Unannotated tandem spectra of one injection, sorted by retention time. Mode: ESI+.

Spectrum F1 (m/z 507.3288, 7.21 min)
104.108 <80> 105.072 <61> 124.999 <89> 132.099 <83> 156.080 <65>
184.074 <99> 207.082 <65> 301.135 <69> 341.305 <86> 507.328 <1000>

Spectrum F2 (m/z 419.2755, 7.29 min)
155.009 <29> 181.027 <27> 184.075 <61> 205.088 <28> 285.114 <28>
293.135 <117> 320.324 <28> 333.166 <37> 339.222 <39> 419.276 <1000>

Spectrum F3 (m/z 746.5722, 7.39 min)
125.021 <42> 172.131 <48> 183.225 <49> 184.072 <1000> 185.074 <53>
186.077 <72> 603.529 <158> 604.539 <112> 605.551 <279> 606.554 <77>

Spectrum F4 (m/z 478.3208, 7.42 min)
225.118 <46> 243.138 <56> 264.267 <82> 274.702 <47> 304.187 <67>
324.275 <69> 335.285 <48> 339.294 <69> 375.235 <50> 478.321 <1000>

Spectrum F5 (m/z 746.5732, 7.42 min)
133.090 <64> 184.073 <1000> 185.074 <96> 267.268 <65> 349.267 <72>
449.379 <64> 603.541 <107> 604.539 <73> 605.547 <439> 606.549 <195>

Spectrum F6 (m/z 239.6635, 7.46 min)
150.101 <309> 151.089 <278> 165.062 <301> 165.108 <381> 201.878 <336>
202.763 <296> 204.118 <323> 206.139 <278> 218.133 <1000> 226.175 <296>

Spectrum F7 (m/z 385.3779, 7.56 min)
110.086 <106> 136.932 <108> 184.079 <191> 240.038 <110> 309.151 <113>
321.192 <110> 324.326 <1000> 325.326 <290> 338.342 <110> 347.257 <108>

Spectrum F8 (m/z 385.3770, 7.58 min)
105.072 <214> 132.013 <118> 136.928 <203> 143.073 <197> 308.163 <116>
324.325 <1000> 325.330 <236> 326.358 <120> 329.093 <116> 340.290 <126>

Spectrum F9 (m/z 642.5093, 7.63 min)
264.262 <131> 270.315 <84> 275.090 <86> 321.234 <115> 343.220 <136>
344.259 <1000> 345.262 <172> 345.338 <87> 347.247 <85> 585.240 <86>

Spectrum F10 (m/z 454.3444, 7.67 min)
99.092 <1000> 244.264 <186> 264.267 <204> 312.268 <387> 356.257 <605>
357.267 <244> 380.350 <176> 410.353 <371> 438.337 <478> 454.344 <176>

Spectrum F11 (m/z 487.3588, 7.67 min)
147.074 <115> 161.134 <118> 171.097 <120> 257.229 <120> 317.232 <142>
321.214 <129> 346.324 <158> 364.370 <124> 366.273 <120> 487.359 <1000>

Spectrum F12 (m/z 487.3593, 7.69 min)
103.123 <93> 132.082 <98> 137.144 <102> 162.041 <107> 167.083 <110>
184.070 <201> 258.282 <93> 283.070 <119> 309.274 <96> 487.356 <1000>

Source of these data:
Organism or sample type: Homo sapiens
Acquired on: maXis
Dose: pH 8
Treatment: culture in medium at set pH
Clinical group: cystic fibrosis
Material: cystic fibrosis sputum
Dataset: WinCF pH Experiment Dec 2015
